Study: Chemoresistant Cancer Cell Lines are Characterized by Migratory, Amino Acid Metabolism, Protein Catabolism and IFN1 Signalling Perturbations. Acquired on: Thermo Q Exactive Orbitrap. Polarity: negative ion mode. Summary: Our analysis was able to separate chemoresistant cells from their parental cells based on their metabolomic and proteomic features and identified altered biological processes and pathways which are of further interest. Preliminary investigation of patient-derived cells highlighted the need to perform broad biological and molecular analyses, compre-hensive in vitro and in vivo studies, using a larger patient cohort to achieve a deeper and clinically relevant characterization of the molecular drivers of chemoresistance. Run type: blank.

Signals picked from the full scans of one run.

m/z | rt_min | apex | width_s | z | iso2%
212.825 | 0.12 | 2.1e5 | 10 | - | -
221.154 | 0.12 | 1.7e5 | 6 | - | -
219.175 | 0.13 | 3.6e5 | 5 | - | -
132.878 | 0.18 | 3.3e5 | 6 | - | -
234.786 | 0.19 | 5.4e5 | 36 | - | -
232.725 | 0.19 | 4.7e5 | 4 | - | -
234.722 | 0.19 | 3.4e5 | 5 | - | -
134.848 | 0.19 | 3.4e5 | 7 | - | -
232.808 | 0.21 | 3.1e5 | 5 | - | -
483.594 | 0.21 | 2.6e5 | 31 | - | -
296.780 | 0.21 | 2.6e5 | 13 | - | -
167.058 | 0.21 | 2.2e5 | 5 | - | -
220.790 | 0.21 | 1.9e5 | 18 | - | -
536.293 | 0.22 | 2.2e5 | 6 | - | -
577.529 | 0.22 | 2.1e5 | 8 | - | -
408.631 | 0.24 | 2.9e5 | 24 | - | -
294.782 | 0.24 | 2.2e5 | 14 | - | -
139.897 | 0.24 | 1.7e5 | 8 | - | -
325.691 | 0.25 | 7.4e5 | 50 | - | -
234.780 | 0.25 | 3.7e5 | 31 | - | -
118.893 | 0.25 | 2.3e5 | 12 | - | -
189.837 | 0.25 | 2.2e5 | 31 | - | -
314.748 | 0.25 | 2.2e5 | 7 | - | -
134.851 | 0.25 | 1.9e5 | 7 | - | -
232.802 | 0.27 | 4.4e5 | 7 | - | -
223.775 | 0.27 | 2.8e5 | 8 | - | -
132.886 | 0.27 | 2.5e5 | 13 | - | -
134.884 | 0.27 | 2.4e5 | 13 | - | -
416.622 | 0.27 | 2.4e5 | 9 | - | -
132.848 | 0.27 | 2.4e5 | 7 | - | -
327.689 | 0.27 | 2.3e5 | 9 | - | -
232.718 | 0.28 | 3.2e5 | 6 | - | -
317.729 | 0.28 | 2.4e5 | 20 | - | -
538.444 | 0.31 | 3.1e5 | 15 | - | -
134.845 | 0.31 | 2.4e5 | 7 | - | -
234.737 | 0.33 | 4.7e5 | 64 | - | -
318.689 | 0.33 | 2.1e5 | 6 | - | -
317.762 | 0.35 | 2.8e5 | 14 | - | -
473.632 | 0.35 | 2.4e5 | 11 | - | -
213.838 | 0.35 | 2.0e5 | 19 | - | -
241.217 | 0.42 | 2.8e5 | 5 | - | -
257.785 | 0.42 | 2.3e5 | 9 | - | -
624.357 | 0.42 | 2.3e5 | 16 | - | -
180.918 | 0.42 | 2.3e5 | 12 | - | -
154.087 | 0.42 | 2.1e5 | 20 | - | -
314.748 | 0.44 | 2.7e5 | 14 | - | -
216.860 | 0.44 | 2.6e5 | 8 | - | -
371.217 | 0.44 | 2.2e5 | 5 | - | -
309.122 | 0.44 | 1.9e5 | 9 | - | -
536.293 | 0.48 | 2.9e5 | 11 | - | -
232.802 | 0.48 | 2.8e5 | 4 | - | -
670.459 | 0.48 | 2.4e5 | 6 | - | -
318.689 | 0.48 | 2.4e5 | 16 | - | -
234.800 | 0.48 | 2.3e5 | 4 | - | -
134.846 | 0.50 | 2.3e5 | 9 | - | -
301.733 | 0.51 | 2.0e5 | 11 | - | -
232.745 | 0.53 | 5.3e5 | 16 | - | -
138.926 | 0.53 | 2.3e5 | 15 | - | -
416.842 | 0.54 | 1.4e5 | 15 | - | -
134.849 | 0.56 | 2.9e5 | 22 | - | -
134.879 | 0.56 | 2.7e5 | 14 | - | -
284.267 | 0.56 | 2.6e5 | 7 | - | -
140.978 | 0.56 | 1.9e5 | 11 | - | -
390.699 | 0.59 | 3.6e5 | 20 | - | -
652.493 | 0.59 | 3.4e5 | 30 | - | -
250.036 | 0.59 | 2.1e5 | 7 | - | -
410.596 | 0.59 | 1.5e5 | 9 | - | -
134.883 | 0.60 | 3.4e5 | 15 | - | -
121.029 | 0.60 | 2.6e5 | 8 | - | -
498.588 | 0.60 | 2.5e5 | 28 | - | -
310.877 | 0.62 | 2.8e5 | 6 | - | -
408.632 | 0.62 | 2.7e5 | 5 | - | -
261.780 | 0.62 | 1.9e5 | 7 | - | -
241.217 | 0.63 | 2.7e5 | 11 | - | -
406.661 | 0.65 | 2.8e5 | 13 | - | -
536.292 | 0.65 | 2.8e5 | 12 | - | -
317.762 | 0.65 | 2.3e5 | 19 | - | -
212.811 | 0.65 | 1.9e5 | 8 | - | -
265.148 | 0.66 | 2.8e5 | 78 | - | -
493.597 | 0.66 | 2.1e5 | 7 | - | -
385.722 | 0.66 | 2.0e5 | 11 | - | -
374.732 | 0.68 | 2.2e5 | 9 | - | -
167.057 | 0.69 | 2.4e5 | 12 | - | -
320.761 | 0.69 | 2.3e5 | 17 | - | -
654.492 | 0.69 | 2.1e5 | 9 | - | -
139.897 | 0.69 | 1.9e5 | 8 | - | -
292.784 | 0.71 | 2.7e5 | 5 | - | -
121.931 | 0.72 | 1.7e5 | 13 | - | -
324.757 | 0.74 | 1.5e5 | 5 | - | -
232.744 | 0.77 | 4.1e5 | 30 | - | -
301.732 | 0.77 | 2.7e5 | 15 | - | -
223.775 | 0.77 | 2.7e5 | 10 | - | -
213.838 | 0.77 | 2.4e5 | 21 | - | -
503.557 | 0.77 | 2.1e5 | 5 | - | -
154.087 | 0.77 | 2.0e5 | 8 | - | -
334.896 | 0.78 | 3.1e5 | 5 | - | -
317.729 | 0.78 | 2.3e5 | 23 | - | -
134.876 | 0.80 | 3.5e5 | 5 | - | -
296.780 | 0.80 | 2.7e5 | 12 | - | -
634.346 | 0.80 | 2.6e5 | 8 | - | -
499.561 | 0.80 | 2.2e5 | 10 | - | -
537.288 | 0.81 | 2.9e5 | 15 | - | -
221.862 | 0.81 | 2.7e5 | 17 | - | -
234.730 | 0.81 | 1.7e5 | 4 | - | -
189.837 | 0.83 | 2.0e5 | 31 | - | -
396.693 | 0.83 | 1.4e5 | 5 | - | -
481.596 | 0.86 | 2.5e5 | 28 | - | -
312.750 | 0.86 | 2.4e5 | 7 | - | -
261.780 | 0.86 | 2.2e5 | 7 | - | -
483.594 | 0.86 | 2.1e5 | 10 | - | -
400.668 | 0.87 | 2.0e5 | 15 | - | -
654.492 | 0.89 | 2.4e5 | 14 | - | -
741.500 | 0.89 | 1.9e5 | 14 | - | -
123.897 | 0.89 | 1.7e5 | 9 | - | -
314.748 | 0.91 | 2.2e5 | 21 | - | -
139.897 | 0.92 | 1.4e5 | 6 | - | -
317.762 | 0.94 | 1.6e5 | 6 | - | -
321.758 | 0.95 | 2.7e5 | 15 | - | -
537.288 | 0.95 | 2.3e5 | 11 | - | -
485.591 | 0.95 | 2.3e5 | 10 | - | -
365.732 | 0.95 | 1.6e5 | 7 | - | -
132.857 | 0.97 | 2.7e5 | 11 | - | -
257.785 | 0.97 | 2.5e5 | 12 | - | -
250.036 | 0.97 | 2.3e5 | 46 | - | -
177.092 | 0.97 | 1.8e5 | 9 | - | -
232.803 | 0.98 | 4.8e5 | 5 | - | -
234.801 | 0.98 | 3.2e5 | 5 | - | -
132.885 | 0.98 | 3.2e5 | 7 | - | -
134.883 | 0.98 | 3.1e5 | 7 | - | -
670.459 | 0.98 | 2.9e5 | 19 | - | -
182.850 | 0.98 | 2.7e5 | 14 | - | -
230.804 | 0.98 | 2.0e5 | 5 | - | -
334.896 | 1.00 | 2.5e5 | 13 | - | -
324.757 | 1.03 | 1.6e5 | 10 | - | -
244.905 | 1.04 | 2.0e5 | 8 | - | -
234.722 | 1.04 | 1.8e5 | 4 | - | -
413.690 | 1.04 | 1.8e5 | 5 | - | -
228.205 | 1.06 | 3.9e5 | 14 | - | -
138.926 | 1.06 | 2.7e5 | 14 | - | -
219.175 | 1.07 | 2.7e5 | 68 | - | -
232.732 | 1.09 | 3.3e5 | 33 | - | -
232.802 | 1.10 | 5.2e5 | 10 | - | -
234.800 | 1.10 | 3.3e5 | 8 | - | -
134.882 | 1.10 | 3.1e5 | 7 | - | -
230.804 | 1.10 | 3.1e5 | 8 | - | -
317.729 | 1.10 | 2.8e5 | 9 | - | -
327.689 | 1.10 | 2.3e5 | 31 | - | -
134.851 | 1.10 | 2.0e5 | 7 | - | -
741.501 | 1.12 | 2.5e5 | 20 | - | -
132.864 | 1.13 | 5.6e5 | 9 | - | -
499.562 | 1.13 | 3.1e5 | 5 | - | -
261.780 | 1.16 | 4.0e5 | 7 | - | -
157.050 | 1.16 | 2.7e5 | 34 | - | -
412.593 | 1.16 | 2.6e5 | 7 | - | -
216.860 | 1.16 | 2.5e5 | 25 | - | -
634.345 | 1.16 | 2.3e5 | 18 | - | -
294.730 | 1.16 | 2.3e5 | 4 | - | -
408.632 | 1.16 | 2.2e5 | 30 | - | -
220.791 | 1.16 | 2.1e5 | 7 | - | -
396.658 | 1.16 | 1.9e5 | 8 | - | -
416.622 | 1.16 | 1.8e5 | 11 | - | -
139.897 | 1.16 | 1.5e5 | 10 | - | -
406.661 | 1.18 | 2.9e5 | 35 | - | -
168.050 | 1.18 | 1.9e5 | 11 | - | -
222.804 | 1.19 | 3.3e5 | 24 | - | -
134.876 | 1.19 | 3.1e5 | 8 | - | -
409.655 | 1.19 | 2.9e5 | 26 | - | -
219.864 | 1.19 | 2.0e5 | 12 | - | -
491.598 | 1.19 | 1.6e5 | 10 | - | -
134.846 | 1.21 | 3.4e5 | 23 | - | -
317.762 | 1.21 | 2.4e5 | 9 | - | -
284.830 | 1.21 | 1.6e5 | 7 | - | -
388.727 | 1.22 | 2.1e5 | 12 | - | -
221.862 | 1.22 | 1.4e5 | 9 | - | -
119.951 | 1.25 | 2.7e5 | 17 | - | -
310.878 | 1.25 | 1.6e5 | 6 | - | -
232.725 | 1.27 | 4.2e5 | 6 | - | -
92.067 | 1.27 | 1.9e5 | 19 | - | -
121.931 | 1.28 | 2.6e5 | 9 | - | -
483.594 | 1.28 | 2.5e5 | 5 | - | -
365.731 | 1.28 | 1.8e5 | 5 | - | -
234.780 | 1.30 | 3.5e5 | 40 | - | -
624.357 | 1.30 | 2.6e5 | 9 | - | -
294.179 | 1.30 | 1.7e5 | 12 | - | -
123.897 | 1.30 | 1.7e5 | 6 | - | -
493.595 | 1.31 | 2.3e5 | 15 | - | -
314.748 | 1.31 | 2.2e5 | 14 | - | -
177.092 | 1.33 | 2.2e5 | 7 | - | -
381.203 | 1.35 | 2.9e5 | 50 | - | -
121.029 | 1.35 | 2.0e5 | 12 | - | -
234.737 | 1.36 | 4.0e5 | 61 | - | -
185.105 | 1.36 | 2.9e5 | 7 | - | -
498.588 | 1.36 | 2.2e5 | 20 | - | -
320.762 | 1.38 | 2.4e5 | 28 | - | -
219.864 | 1.38 | 2.3e5 | 11 | - | -
163.882 | 1.38 | 2.0e5 | 9 | - | -
187.839 | 1.38 | 2.0e5 | 29 | - | -
124.905 | 1.38 | 2.0e5 | 26 | - | -
487.306 | 1.39 | 2.4e5 | 12 | - | -
134.855 | 1.41 | 4.1e5 | 26 | - | -
577.531 | 1.41 | 3.1e5 | 6 | - | -
241.217 | 1.41 | 2.8e5 | 74 | - | -
132.857 | 1.42 | 2.2e5 | 6 | - | -
330.683 | 1.42 | 1.9e5 | 6 | - | -
214.813 | 1.42 | 1.3e5 | 5 | - | -
132.885 | 1.44 | 2.6e5 | 21 | - | -
412.592 | 1.44 | 2.1e5 | 13 | - | -
180.864 | 1.45 | 1.9e5 | 5 | - | -
123.898 | 1.45 | 1.4e5 | 7 | - | -
475.630 | 1.47 | 3.5e5 | 15 | - | -
154.087 | 1.47 | 1.7e5 | 11 | - | -
212.824 | 1.47 | 1.7e5 | 12 | - | -
212.826 | 1.47 | 1.1e5 | 4 | - | -
672.457 | 1.50 | 2.7e5 | 33 | - | -
121.029 | 1.50 | 2.3e5 | 11 | - | -
537.288 | 1.50 | 2.2e5 | 9 | - | -
741.501 | 1.50 | 2.0e5 | 8 | - | -
177.092 | 1.50 | 1.6e5 | 6 | - | -
213.838 | 1.53 | 2.5e5 | 29 | - | -
282.832 | 1.53 | 1.9e5 | 30 | - | -
491.598 | 1.53 | 1.7e5 | 9 | - | -
138.926 | 1.54 | 2.6e5 | 29 | - | -
134.851 | 1.54 | 1.7e5 | 8 | - | -
205.852 | 1.54 | 1.5e5 | 9 | - | -
234.715 | 1.56 | 2.9e5 | 10 | - | -
388.728 | 1.56 | 2.5e5 | 55 | - | -
134.845 | 1.56 | 2.3e5 | 9 | - | -
414.591 | 1.56 | 1.6e5 | 10 | - | -
232.824 | 1.57 | 4.0e5 | 35 | - | -
232.802 | 1.57 | 3.9e5 | 10 | - | -
232.718 | 1.57 | 3.4e5 | 9 | - | -
234.800 | 1.57 | 2.8e5 | 7 | - | -
477.627 | 1.57 | 2.5e5 | 8 | - | -
374.732 | 1.57 | 2.4e5 | 44 | - | -
650.495 | 1.57 | 2.4e5 | 20 | - | -
132.848 | 1.57 | 2.4e5 | 6 | - | -
223.835 | 1.57 | 1.9e5 | 7 | - | -
92.068 | 1.57 | 1.5e5 | 4 | - | -
234.786 | 1.59 | 4.5e5 | 15 | - | -
171.139 | 1.59 | 2.9e5 | 43 | - | -
185.105 | 1.59 | 2.6e5 | 14 | - | -
317.762 | 1.59 | 2.1e5 | 26 | - | -
308.864 | 1.59 | 2.0e5 | 5 | - | -
294.799 | 1.60 | 3.2e5 | 14 | - | -
146.054 | 1.60 | 2.9e5 | 130 | - | -
294.783 | 1.60 | 2.5e5 | 25 | - | -
577.530 | 1.60 | 2.3e5 | 17 | - | -
189.837 | 1.60 | 2.3e5 | 45 | - | -
101.061 | 1.60 | 1.9e5 | 7 | - | -
501.559 | 1.62 | 3.2e5 | 36 | - | -
130.931 | 1.62 | 2.5e5 | 63 | - | -
221.862 | 1.62 | 2.0e5 | 21 | - | -
141.921 | 1.63 | 5.9e5 | 6 | - | -
182.850 | 1.63 | 3.6e5 | 30 | - | -
232.795 | 1.63 | 2.9e5 | 14 | - | -
223.775 | 1.63 | 2.8e5 | 15 | - | -
121.931 | 1.63 | 2.4e5 | 8 | - | -
634.345 | 1.63 | 2.4e5 | 11 | - | -
314.748 | 1.63 | 2.3e5 | 18 | - | -
385.722 | 1.63 | 2.0e5 | 12 | - | -
416.621 | 1.65 | 2.3e5 | 9 | - | -
388.695 | 1.66 | 2.0e5 | 11 | - | -
392.663 | 1.68 | 3.5e5 | 36 | - | -
134.876 | 1.68 | 2.7e5 | 7 | - | -
332.639 | 1.68 | 2.5e5 | 22 | - | -
473.311 | 1.69 | 1.7e5 | 13 | - | -
232.725 | 1.71 | 3.8e5 | 10 | - | -
232.744 | 1.71 | 3.6e5 | 36 | - | -
216.860 | 1.71 | 2.8e5 | 34 | - | -
624.357 | 1.71 | 2.1e5 | 16 | - | -
234.780 | 1.72 | 4.0e5 | 15 | - | -
317.729 | 1.72 | 3.4e5 | 43 | - | -
244.905 | 1.72 | 2.2e5 | 8 | - | -
206.047 | 1.72 | 2.1e5 | 19 | - | -
132.848 | 1.74 | 2.7e5 | 5 | - | -
234.722 | 1.74 | 2.4e5 | 10 | - | -
298.190 | 1.74 | 2.3e5 | 7 | - | -
480.622 | 1.74 | 1.8e5 | 15 | - | -
235.170 | 1.74 | 1.6e5 | 13 | - | -
741.501 | 1.76 | 2.5e5 | 7 | - | -
650.495 | 1.76 | 2.2e5 | 5 | - | -
330.683 | 1.76 | 2.1e5 | 15 | - | -
261.780 | 1.77 | 6.8e5 | 5 | - | -
212.862 | 1.77 | 4.5e5 | 19 | - | -
318.689 | 1.77 | 4.1e5 | 17 | - | -
503.558 | 1.77 | 3.0e5 | 15 | - | -
412.592 | 1.77 | 2.9e5 | 21 | - | -
139.897 | 1.77 | 2.9e5 | 4 | - | -
141.894 | 1.77 | 2.7e5 | 15 | - | -
481.596 | 1.77 | 2.6e5 | 9 | - | -
284.267 | 1.77 | 2.4e5 | 37 | - | -
223.840 | 1.77 | 2.1e5 | 5 | - | -
134.848 | 1.77 | 2.1e5 | 12 | - | -
234.805 | 1.77 | 2.1e5 | 5 | - | -
139.007 | 1.77 | 1.9e5 | 15 | - | -
132.886 | 1.77 | 1.7e5 | 13 | - | -
134.884 | 1.79 | 2.8e5 | 19 | - | -
410.594 | 1.82 | 2.2e5 | 27 | - | -
132.857 | 1.83 | 2.2e5 | 5 | - | -
487.306 | 1.83 | 2.0e5 | 11 | - | -
537.287 | 1.83 | 1.8e5 | 8 | - | -
212.811 | 1.85 | 2.1e5 | 36 | - | -
171.103 | 1.85 | 1.6e5 | 5 | - | -
234.800 | 1.86 | 2.2e5 | 11 | - | -
212.824 | 1.86 | 2.0e5 | 13 | - | -
205.852 | 1.86 | 1.9e5 | 13 | - | -
473.311 | 1.86 | 1.7e5 | 12 | - | -
177.092 | 1.86 | 1.7e5 | 19 | - | -
232.802 | 1.88 | 3.2e5 | 10 | - | -
301.732 | 1.88 | 2.9e5 | 49 | - | -
92.067 | 1.88 | 1.6e5 | 14 | - | -
481.596 | 1.89 | 2.1e5 | 12 | - | -
741.502 | 1.89 | 1.9e5 | 7 | - | -
294.782 | 1.91 | 2.6e5 | 7 | - | -
388.695 | 1.91 | 2.2e5 | 11 | - | -
385.722 | 1.91 | 2.0e5 | 15 | - | -
140.978 | 1.92 | 1.1e5 | 6 | - | -
168.050 | 1.94 | 2.2e5 | 17 | - | -
381.203 | 1.95 | 2.9e5 | 12 | - | -
411.691 | 1.95 | 1.7e5 | 6 | - | -
232.809 | 1.97 | 2.4e5 | 6 | - | -
234.722 | 1.97 | 2.0e5 | 8 | - | -
572.525 | 1.98 | 2.0e5 | 9 | - | -
244.905 | 1.98 | 1.8e5 | 6 | - | -
124.905 | 1.98 | 1.6e5 | 10 | - | -
171.139 | 2.00 | 2.4e5 | 20 | - | -
294.730 | 2.00 | 2.3e5 | 24 | - | -
218.858 | 2.00 | 2.1e5 | 27 | - | -
487.305 | 2.00 | 2.0e5 | 5 | - | -
538.444 | 2.01 | 3.9e5 | 34 | - | -
234.786 | 2.01 | 3.9e5 | 15 | - | -
412.592 | 2.01 | 2.2e5 | 9 | - | -
123.898 | 2.01 | 1.5e5 | 4 | - | -
365.732 | 2.04 | 2.6e5 | 13 | - | -
396.693 | 2.04 | 1.9e5 | 9 | - | -
406.661 | 2.06 | 2.6e5 | 113 | - | -
670.459 | 2.07 | 2.8e5 | 46 | - | -
250.037 | 2.07 | 2.5e5 | 25 | - | -
92.067 | 2.07 | 2.2e5 | 11 | - | -
187.839 | 2.07 | 1.8e5 | 29 | - | -
537.286 | 2.09 | 2.2e5 | 5 | - | -
139.897 | 2.09 | 1.9e5 | 36 | - | -
132.863 | 2.10 | 5.1e5 | 6 | - | -
503.558 | 2.10 | 2.3e5 | 15 | - | -
177.092 | 2.13 | 2.2e5 | 9 | - | -
171.139 | 2.13 | 2.0e5 | 12 | - | -
396.658 | 2.13 | 2.0e5 | 12 | - | -
232.739 | 2.15 | 5.1e5 | 31 | - | -
388.696 | 2.15 | 2.0e5 | 17 | - | -
123.897 | 2.15 | 1.7e5 | 7 | - | -
219.864 | 2.16 | 1.4e5 | 5 | - | -
226.799 | 2.18 | 2.8e5 | 104 | - | -
538.444 | 2.18 | 2.5e5 | 17 | - | -
189.837 | 2.21 | 1.8e5 | 33 | - | -
284.268 | 2.22 | 1.9e5 | 7 | - | -
624.357 | 2.24 | 2.6e5 | 22 | - | -
481.596 | 2.24 | 2.1e5 | 14 | - | -
281.249 | 2.24 | 1.6e5 | 9 | - | -
374.732 | 2.26 | 2.3e5 | 11 | - | -
317.762 | 2.26 | 2.3e5 | 29 | - | -
132.857 | 2.26 | 2.0e5 | 5 | - | -
537.289 | 2.26 | 2.0e5 | 8 | - | -
294.179 | 2.26 | 2.0e5 | 7 | - | -
414.590 | 2.27 | 2.7e5 | 13 | - | -
327.690 | 2.27 | 2.6e5 | 6 | - | -
413.689 | 2.27 | 1.9e5 | 8 | - | -
121.931 | 2.27 | 1.7e5 | 13 | - | -
138.926 | 2.27 | 1.6e5 | 13 | - | -
218.858 | 2.29 | 2.2e5 | 20 | - | -
232.795 | 2.30 | 2.9e5 | 5 | - | -
670.460 | 2.30 | 2.5e5 | 11 | - | -
473.311 | 2.30 | 2.4e5 | 8 | - | -
167.057 | 2.30 | 2.2e5 | 34 | - | -
213.838 | 2.30 | 2.2e5 | 8 | - | -
219.864 | 2.30 | 2.0e5 | 8 | - | -
290.013 | 2.30 | 1.7e5 | 5 | - | -
216.860 | 2.32 | 2.3e5 | 25 | - | -
396.693 | 2.32 | 1.7e5 | 8 | - | -
320.721 | 2.33 | 2.0e5 | 15 | - | -
204.898 | 2.33 | 1.9e5 | 8 | - | -
650.495 | 2.35 | 2.6e5 | 44 | - | -
317.729 | 2.35 | 1.7e5 | 9 | - | -
212.789 | 2.36 | 2.7e5 | 140 | - | -
208.833 | 2.36 | 2.1e5 | 19 | - | -
365.731 | 2.38 | 2.3e5 | 8 | - | -
220.790 | 2.38 | 2.0e5 | 5 | - | -
154.087 | 2.39 | 2.3e5 | 27 | - | -
123.897 | 2.39 | 1.7e5 | 12 | - | -
321.758 | 2.42 | 2.9e5 | 18 | - | -
235.170 | 2.42 | 1.7e5 | 6 | - | -
171.139 | 2.44 | 2.3e5 | 7 | - | -
116.959 | 2.44 | 2.0e5 | 48 | - | -
160.949 | 2.45 | 2.8e5 | 11 | - | -
221.862 | 2.45 | 2.0e5 | 18 | - | -
124.905 | 2.47 | 2.2e5 | 8 | - | -
294.179 | 2.47 | 2.2e5 | 9 | - | -
215.836 | 2.48 | 2.8e5 | 54 | - | -
408.631 | 2.48 | 2.5e5 | 35 | - | -
320.762 | 2.48 | 2.1e5 | 15 | - | -
206.950 | 2.48 | 1.7e5 | 11 | - | -
